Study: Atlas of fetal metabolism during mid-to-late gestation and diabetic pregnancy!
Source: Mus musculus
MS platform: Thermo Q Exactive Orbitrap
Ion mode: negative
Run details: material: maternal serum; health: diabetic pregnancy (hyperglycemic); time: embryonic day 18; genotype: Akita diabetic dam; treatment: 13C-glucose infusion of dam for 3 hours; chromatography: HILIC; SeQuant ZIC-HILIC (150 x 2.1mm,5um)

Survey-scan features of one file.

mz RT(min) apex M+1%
409.1385 3.18 6.3e4 -
182.9295 3.18 4.2e4 -
186.0390 3.18 4.2e4 -
432.1386 3.18 3.9e4 -
242.0211 3.18 3.8e4 -
431.1200 3.18 3.8e4 -
298.9120 3.18 3.7e4 -
386.0160 3.18 2.7e4 -
188.9379 3.18 2.7e4 -
133.0506 3.18 2.5e4 -
437.1343 3.18 2.1e4 -
138.9398 3.18 2.1e4 -
352.0455 3.18 2.0e4 -
114.9564 3.18 1.8e4 -
349.0006 3.23 1.6e5 16
378.0301 3.23 8.6e4 -
204.0982 3.23 7.5e4 -
184.9664 3.23 6.5e4 -
266.0399 3.23 5.2e4 -
136.9897 3.23 4.7e4 -
181.9937 3.23 3.9e4 -
116.0488 3.23 3.6e4 -
220.9348 3.23 3.2e4 -
114.0180 3.23 2.9e4 -
142.0645 3.23 2.6e4 -
482.0031 3.23 1.9e4 -
281.0878 3.23 1.9e4 -
220.0271 3.23 1.7e4 -
168.0569 3.23 1.5e4 -
198.9527 3.29 9.2e4 -
215.1022 3.29 7.7e4 -
390.9673 3.29 4.9e4 -
336.8969 3.29 3.9e4 -
173.9959 3.29 3.8e4 -
194.9044 3.29 2.6e4 -
199.9952 3.29 2.4e4 -
392.9643 3.29 2.0e4 -
257.9234 3.29 2.0e4 -
289.0739 3.29 2.0e4 -
393.1084 3.29 2.0e4 -
230.9954 3.29 1.7e4 -
378.2396 3.29 1.6e4 -
275.9340 3.29 1.5e4 -
207.0859 3.34 1.0e5 -
259.0130 3.34 9.1e4 -
258.9198 3.34 7.6e4 -
163.0699 3.34 7.0e4 -
107.0486 3.34 6.6e4 -
204.1431 3.34 5.5e4 -
333.0058 3.34 4.9e4 -
135.9434 3.34 3.1e4 -
291.0895 3.34 2.9e4 -
111.0071 3.34 2.5e4 -
299.0886 3.34 2.3e4 -
184.9678 3.34 2.2e4 -
213.1230 3.34 2.0e4 -
273.0718 3.34 1.7e4 -
338.0866 3.40 5.8e4 -
164.9849 3.40 5.0e4 -
182.9461 3.40 3.4e4 -
86.9982 3.40 2.4e4 -
255.0967 3.40 2.4e4 -
404.0265 3.40 2.4e4 -
103.0313 3.40 2.2e4 -
249.0612 3.40 2.2e4 -
182.9760 3.40 2.0e4 -
223.0793 3.40 1.8e4 -
134.0065 3.40 1.8e4 -
230.9849 3.40 1.8e4 -
266.0094 3.40 1.6e4 -
248.0787 3.40 1.5e4 -
90.0172 3.45 3.9e5 -
132.0108 3.45 3.2e5 -
446.9916 3.45 2.2e5 19
423.0883 3.45 2.0e5 19
233.9829 3.45 2.0e5 -
79.9553 3.45 1.3e5 -
385.9658 3.45 1.3e5 -
182.9708 3.45 9.2e4 -
440.0746 3.45 8.7e4 -
439.0556 3.45 6.9e4 -
122.0230 3.45 6.3e4 -
213.0000 3.45 6.3e4 -
425.0100 3.45 6.1e4 -
195.0318 3.45 6.0e4 -
273.9757 3.45 4.8e4 -
132.0432 3.45 4.4e4 -
489.9387 3.45 4.1e4 -
462.9658 3.45 4.0e4 -
507.9487 3.45 3.7e4 -
428.1112 3.45 3.6e4 -
301.0915 3.45 3.5e4 -
200.0013 3.45 2.9e4 -
257.0766 3.45 2.6e4 -
138.9858 3.45 2.5e4 -
303.0709 3.45 1.6e4 -
177.0389 3.50 4.1e5 7
212.0332 3.50 1.5e5 -
182.9903 3.50 1.4e5 -
188.0549 3.50 5.0e4 -
211.9601 3.50 4.0e4 -
212.0434 3.50 3.9e4 -
249.9569 3.50 3.6e4 -
269.0783 3.50 3.1e4 -
166.0764 3.50 2.9e4 -
87.0159 3.50 2.6e4 -
171.0396 3.50 2.5e4 -
256.0926 3.50 2.4e4 -
187.1070 3.50 2.4e4 -
401.0443 3.50 2.3e4 -
136.0589 3.50 1.8e4 -
73.0279 3.56 2.6e5 -
153.0176 3.56 1.6e5 -
341.0862 3.56 9.6e4 -
315.0013 3.56 9.6e4 -
221.0287 3.56 8.0e4 -
429.0805 3.56 6.6e4 -
276.9303 3.56 5.9e4 -
121.0642 3.56 4.6e4 -
182.9741 3.56 3.4e4 -
133.0593 3.56 2.8e4 -
172.0388 3.56 2.2e4 -
224.0551 3.56 2.0e4 -
87.0288 3.56 2.0e4 -
112.0385 3.56 2.0e4 -
253.0849 3.56 1.7e4 -
234.0064 3.56 1.7e4 -
407.0132 3.61 2.4e5 12
119.0485 3.61 1.2e5 -
211.9208 3.61 5.8e4 -
675.2906 3.61 5.0e4 -
339.0899 3.61 2.3e4 -
423.9936 3.66 6.4e4 -
411.0397 3.66 5.2e4 -
561.0426 3.66 4.3e4 -
449.0232 3.66 4.2e4 -
182.9958 3.66 4.0e4 -
120.9948 3.66 3.0e4 -
208.1173 3.66 2.6e4 -
138.9995 3.66 2.6e4 -
166.1094 3.66 2.4e4 -
166.0078 3.66 2.3e4 -
161.0075 3.72 4.9e5 7
174.0544 3.72 2.4e5 -
371.0338 3.72 1.6e5 -
110.9740 3.72 1.3e5 -
183.0286 3.72 1.2e5 -
210.9845 3.72 9.9e4 -
370.9531 3.72 8.5e4 -
300.9856 3.72 8.5e4 -
400.0898 3.72 7.9e4 -
164.0007 3.72 7.4e4 -
202.0706 3.72 6.1e4 -
326.1228 3.72 5.2e4 -
184.9316 3.72 5.0e4 -
382.0233 3.72 4.8e4 -
538.0680 3.72 3.6e4 -
256.1542 3.72 2.8e4 -
400.9956 3.72 2.6e4 -
192.0127 3.72 2.3e4 -
197.0569 3.72 2.0e4 -
182.9363 3.77 1.5e5 -
133.0487 3.77 1.3e5 -
165.9927 3.77 7.5e4 -
187.9983 3.77 6.7e4 -
171.0759 3.77 6.5e4 -
166.0732 3.77 6.4e4 -
103.0419 3.77 6.0e4 -
385.0336 3.77 4.0e4 -
167.0155 3.77 3.9e4 -
166.0236 3.77 3.8e4 -
401.0075 3.77 3.1e4 -
306.0250 3.77 2.6e4 -
195.0225 3.77 2.5e4 -
167.0521 3.77 2.4e4 -
362.0477 3.77 2.4e4 -
144.0285 3.77 2.2e4 -
134.0455 3.77 1.9e4 -
261.1484 3.77 1.5e4 -
218.1019 3.83 3.5e5 10
100.0024 3.83 2.8e5 -
72.9915 3.83 2.3e5 -
185.0119 3.83 2.2e5 -
103.0269 3.83 1.8e5 -
103.0668 3.83 1.0e5 -
190.0163 3.83 6.2e4 -
120.0108 3.83 4.2e4 -
290.0140 3.83 2.7e4 -
222.9903 3.83 2.3e4 -
103.0108 3.88 1.4e5 -
147.0645 3.88 1.4e5 -
103.0488 3.88 1.4e5 -
298.1046 3.88 1.3e5 -
386.0379 3.88 1.1e5 19
163.0384 3.88 9.7e4 -
339.9813 3.88 9.0e4 -
164.0563 3.88 7.8e4 -
180.0320 3.88 6.7e4 -
103.0418 3.88 6.6e4 -
193.0805 3.88 5.9e4 -
